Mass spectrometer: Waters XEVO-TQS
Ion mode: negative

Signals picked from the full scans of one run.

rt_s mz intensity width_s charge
47 169.107 1.4e7 8 -
47 168.841 1.4e7 8 -
47 168.642 1.3e7 8 -
47 169.041 1.3e7 8 -
47 168.509 1.3e7 8 -
47 168.442 1.3e7 8 -
47 169.174 1.3e7 8 -
47 61.971 6.8e6 20 -
47 212.867 4.0e6 14 -
47 213.066 3.4e6 24 -
47 325.856 2.9e6 16 -
47 212.601 2.8e6 24 -
47 292.937 2.7e6 14 -
47 264.806 2.7e6 40 -
49 164.851 3.3e7 8 -
49 164.785 3.1e7 8 -
49 165.051 3.0e7 8 -
49 164.519 3.0e7 8 -
49 164.718 2.9e7 8 -
49 165.117 2.9e7 8 -
49 164.652 2.8e7 8 -
49 164.585 2.7e7 8 -
49 164.918 2.6e7 8 -
49 164.984 2.6e7 8 3
49 164.452 2.5e7 8 -
49 165.184 2.1e7 8 -
49 164.386 1.7e7 8 -
49 165.250 1.6e7 8 3
49 121.092 8.8e6 8 -
49 120.959 8.6e6 8 -
49 120.826 7.7e6 8 -
49 121.026 7.2e6 10 -
49 120.893 6.6e6 8 -
49 120.560 6.2e6 8 -
49 120.693 5.6e6 6 -
49 121.225 5.3e6 10 -
49 165.849 4.7e6 8 -
49 165.982 4.1e6 8 -
49 165.649 3.5e6 8 -
49 165.782 3.5e6 8 -
